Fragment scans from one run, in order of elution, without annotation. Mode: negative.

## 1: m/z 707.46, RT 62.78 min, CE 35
241.15  34%
277.39  61%
279.17  100%
447.37  17%
481.06  21%
521.98  9%
529.29  12%
555.16  13%
561.29  12%
575.01  22%
622.88  13%
629.20  10%
633.67  22%
637.15  32%
643.19  21%
661.31  28%
662.30  23%
663.42  9%
674.18  58%
689.57  43%
690.77  25%
698.00  17%

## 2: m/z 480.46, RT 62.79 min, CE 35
169.01  59%
229.28  23%
231.19  37%
281.03  85%
331.13  85%
391.60  28%
416.36  57%
418.46  36%
421.26  19%
422.21  45%
424.94  21%
435.52  100%
436.32  32%
442.22  29%
443.86  40%
445.25  20%
453.18  29%
461.25  35%
461.99  21%
462.94  45%
463.89  30%
480.18  30%

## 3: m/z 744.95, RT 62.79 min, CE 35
227.02  3%
256.48  6%
277.34  8%
278.21  6%
279.40  6%
280.35  2%
466.20  3%
483.27  3%
487.33  2%
507.32  39%
508.44  60%
516.73  3%
535.62  4%
587.32  2%
613.89  4%
661.26  2%
681.04  100%
692.07  3%
700.78  7%
724.87  12%
726.80  9%
727.64  6%

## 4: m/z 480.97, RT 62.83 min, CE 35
169.03  30%
185.12  20%
208.73  23%
217.10  19%
273.06  22%
281.07  100%
321.40  44%
325.42  19%
331.14  57%
352.15  19%
399.32  24%
413.11  21%
419.24  21%
434.00  99%
434.75  52%
436.05  71%
437.36  50%
447.44  70%
463.01  24%
463.80  29%
471.68  17%
481.31  26%

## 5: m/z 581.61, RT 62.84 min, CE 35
281.20  7%
331.03  100%
404.02  11%
409.28  15%
428.91  39%
431.18  44%
469.02  8%
485.11  9%
487.52  10%
491.12  17%
496.24  16%
519.46  12%
523.53  15%
534.89  43%
535.56  30%
536.55  27%
538.01  21%
540.96  19%
545.11  41%
562.36  49%
563.62  58%

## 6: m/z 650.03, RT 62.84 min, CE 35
361.11  15%
374.81  8%
393.17  23%
396.60  11%
449.27  8%
473.08  6%
531.27  22%
532.57  6%
544.18  28%
562.11  7%
582.23  32%
586.22  9%
603.73  100%
604.49  34%
606.22  34%
613.73  5%
619.32  37%
630.00  5%
641.18  31%
650.33  18%

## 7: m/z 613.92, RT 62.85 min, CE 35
204.93  24%
269.01  32%
307.36  21%
335.32  15%
346.32  54%
360.99  16%
372.16  50%
373.46  25%
385.14  33%
389.20  17%
413.16  42%
478.57  31%
511.26  40%
545.99  53%
553.30  28%
556.01  25%
567.25  34%
569.54  58%
576.24  16%
593.24  79%
595.19  100%
596.45  35%

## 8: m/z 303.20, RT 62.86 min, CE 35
239.89  3%
259.04  3%
283.00  1%
285.22  100%
287.45  2%

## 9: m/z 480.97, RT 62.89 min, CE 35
169.12  7%
218.95  23%
245.16  7%
253.52  7%
263.16  6%
269.22  10%
281.05  29%
327.15  5%
331.08  26%
370.25  6%
417.35  5%
420.11  12%
435.16  100%
437.40  13%
441.26  8%
442.13  7%
443.63  22%
445.24  5%
453.37  5%
460.82  5%
462.54  10%
463.51  14%

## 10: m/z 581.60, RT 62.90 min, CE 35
185.16  61%
255.16  80%
281.04  51%
318.60  38%
331.10  71%
332.03  27%
359.13  93%
380.68  47%
409.04  48%
424.82  23%
459.91  25%
490.28  43%
497.28  32%
501.61  45%
521.18  22%
535.12  66%
538.10  22%
540.94  41%
545.18  59%
559.12  71%
561.08  75%
563.12  100%

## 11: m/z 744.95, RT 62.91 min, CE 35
226.99  5%
277.15  14%
278.55  9%
279.30  5%
280.23  6%
413.44  4%
487.03  3%
488.29  4%
507.34  52%
508.29  44%
509.34  4%
526.36  3%
545.07  2%
640.51  8%
648.37  4%
678.28  6%
681.02  100%
698.58  12%
699.46  2%
701.17  4%
725.06  3%
726.43  3%

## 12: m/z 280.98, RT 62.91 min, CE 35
87.11  6%
96.88  3%
120.94  2%
156.23  2%
181.03  2%
187.08  6%
193.14  3%
208.33  5%
213.46  8%
219.25  4%
223.14  5%
235.01  7%
237.19  73%
242.90  4%
245.00  2%
251.07  2%
261.17  12%
263.16  75%
265.19  100%
281.10  2%

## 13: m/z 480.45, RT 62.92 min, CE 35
169.09  18%
281.03  100%
298.27  19%
305.40  12%
308.23  12%
311.08  15%
322.56  18%
331.17  28%
339.79  13%
347.38  31%
392.38  14%
395.78  18%
408.87  16%
419.91  20%
434.29  56%
435.56  39%
436.21  29%
437.12  13%
444.16  26%
444.82  13%
461.20  17%
462.17  36%

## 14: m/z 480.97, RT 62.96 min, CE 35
168.97  17%
219.05  47%
230.98  25%
281.10  78%
286.73  28%
317.03  17%
331.05  100%
335.10  24%
401.14  24%
417.48  20%
423.35  24%
435.14  92%
436.52  59%
437.36  37%
441.28  17%
443.29  20%
445.34  25%
452.77  22%
462.60  53%
463.34  54%
464.33  22%
472.26  27%

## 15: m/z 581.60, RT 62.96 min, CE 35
247.22  46%
281.05  45%
314.34  35%
328.95  68%
340.45  59%
382.00  59%
417.32  93%
430.92  57%
434.14  39%
467.46  51%
491.61  44%
500.31  54%
502.29  55%
513.84  75%
517.86  100%
521.54  44%
534.76  76%
535.91  55%
537.59  81%
544.46  46%
560.90  54%
563.31  62%

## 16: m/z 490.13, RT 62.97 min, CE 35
201.16  3%
243.31  2%
259.03  2%
293.14  2%
330.94  4%
344.23  1%
350.19  3%
361.19  2%
363.19  1%
391.34  4%
393.35  7%
394.37  3%
406.02  2%
417.88  2%
430.10  5%
443.67  11%
452.22  5%
454.25  100%
456.42  2%
469.14  2%
471.83  6%
472.51  10%

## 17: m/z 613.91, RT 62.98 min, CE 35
199.25  24%
345.15  21%
353.32  13%
376.33  25%
453.28  39%
464.98  15%
469.48  35%
497.50  44%
525.15  33%
534.26  32%
545.15  77%
568.17  61%
569.48  95%
577.00  20%
577.96  58%
579.69  32%
581.41  17%
592.06  24%
593.75  50%
595.57  100%
596.22  37%
613.67  16%

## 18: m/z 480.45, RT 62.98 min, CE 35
168.97  17%
281.13  100%
316.02  43%
331.13  47%
348.39  22%
359.15  33%
385.27  27%
400.70  18%
409.39  37%
415.23  24%
421.11  23%
434.44  63%
435.43  45%
436.30  54%
438.16  32%
441.10  35%
442.46  46%
444.17  41%
457.35  34%
460.10  35%
462.41  61%
464.50  16%

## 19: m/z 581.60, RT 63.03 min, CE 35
197.04  38%
281.17  33%
329.29  43%
331.06  63%
333.31  69%
363.43  64%
381.03  91%
382.24  35%
430.89  48%
448.36  37%
483.23  39%
491.41  39%
501.68  31%
535.12  99%
536.69  40%
537.61  82%
545.31  60%
553.72  37%
554.95  100%
562.09  94%
563.49  84%
564.36  40%

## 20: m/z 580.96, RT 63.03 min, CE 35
205.11  37%
227.22  66%
281.13  27%
331.54  22%
364.13  36%
381.23  46%
433.31  29%
439.37  28%
455.26  56%
472.85  44%
484.30  39%
496.95  67%
504.45  30%
524.16  27%
535.04  29%
537.45  43%
544.25  23%
545.53  44%
556.04  21%
560.82  100%
562.37  77%
563.33  67%

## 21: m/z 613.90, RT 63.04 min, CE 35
269.38  9%
316.92  11%
397.11  7%
415.55  13%
420.99  7%
432.15  12%
469.30  26%
489.54  9%
499.25  16%
515.26  18%
527.41  11%
539.63  26%
541.32  16%
550.05  9%
568.31  100%
569.38  32%
570.35  14%
593.99  25%
595.82  23%
596.85  78%
604.33  41%
614.06  23%

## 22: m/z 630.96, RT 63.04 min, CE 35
199.05  17%
280.99  23%
283.50  18%
358.50  35%
377.43  21%
381.28  63%
384.39  50%
394.29  13%
403.11  20%
413.18  44%
431.28  46%
471.22  26%
514.93  14%
552.94  54%
573.61  19%
584.93  100%
586.75  34%
587.41  55%
591.26  88%
602.43  14%
612.65  23%
613.48  21%

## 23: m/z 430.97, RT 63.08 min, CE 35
144.93  10%
168.96  51%
201.44  9%
280.99  42%
295.23  11%
331.06  7%
339.61  13%
341.97  10%
346.77  17%
357.43  18%
358.33  8%
359.03  12%
362.39  18%
373.38  18%
385.03  35%
386.18  25%
387.14  47%
392.45  11%
393.35  10%
410.04  15%
413.00  100%
430.98  9%

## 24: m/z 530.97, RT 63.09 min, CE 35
219.06  12%
245.78  16%
270.92  13%
275.21  23%
280.86  15%
319.23  14%
331.08  100%
371.29  14%
417.45  69%
431.22  21%
434.22  71%
435.26  16%
441.98  24%
450.91  21%
463.52  22%
468.79  12%
485.03  32%
487.38  15%
489.32  14%
491.04  17%
494.44  43%
512.64  47%

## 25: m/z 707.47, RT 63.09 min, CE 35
277.27  60%
279.28  100%
371.49  15%
411.04  11%
417.46  13%
447.42  33%
475.03  13%
518.79  28%
535.38  18%
553.85  30%
555.45  25%
619.80  47%
623.54  19%
638.56  30%
643.10  50%
660.23  30%
661.53  26%
671.43  19%
675.93  53%
687.06  52%
688.87  83%
689.66  36%

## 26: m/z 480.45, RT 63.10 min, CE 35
219.14  17%
258.20  9%
280.98  100%
305.07  22%
331.10  39%
348.92  18%
353.96  20%
357.58  14%
367.81  11%
387.19  9%
396.51  20%
406.92  24%
418.60  12%
432.32  18%
434.18  46%
435.25  51%
442.23  10%
444.01  54%
451.59  13%
462.05  25%
463.17  76%
465.15  22%

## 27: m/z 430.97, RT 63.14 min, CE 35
169.01  75%
281.11  90%
294.10  22%
331.36  19%
338.12  28%
341.19  35%
366.37  19%
369.14  20%
371.26  44%
384.51  18%
385.32  67%
386.37  30%
387.07  76%
387.88  23%
389.39  25%
394.44  21%
404.50  29%
411.17  32%
412.62  66%
413.32  100%
414.46  52%
415.41  19%

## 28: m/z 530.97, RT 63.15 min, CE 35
214.87  28%
281.08  100%
330.90  43%
378.59  20%
381.01  32%
382.75  21%
388.14  25%
388.95  26%
434.14  35%
463.25  33%
468.25  63%
469.13  41%
471.30  23%
484.28  72%
485.26  19%
487.34  50%
494.10  27%
495.14  44%
511.13  39%
512.40  36%
513.44  36%
530.57  44%

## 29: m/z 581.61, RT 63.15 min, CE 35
268.97  17%
281.10  30%
317.07  23%
319.16  27%
331.05  25%
339.15  23%
357.39  19%
381.13  100%
445.45  30%
460.20  17%
474.06  17%
495.52  35%
520.70  26%
523.04  57%
534.44  28%
535.24  33%
537.27  43%
538.20  30%
541.84  73%
547.23  21%
563.79  38%
581.61  17%

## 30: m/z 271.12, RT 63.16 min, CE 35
121.12  3%
130.31  6%
131.16  7%
141.44  4%
183.02  19%
185.04  7%
187.88  3%
191.14  10%
203.04  4%
204.92  7%
207.05  7%
209.16  17%
211.12  20%
213.21  7%
217.21  3%
225.40  9%
227.23  76%
229.00  10%
251.36  7%
252.52  21%
253.27  100%
255.26  43%

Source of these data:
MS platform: LTQ-FT (Thermo Fisher Scientific)
Sample: blank injection
Title: LC-MS analysis of parsley
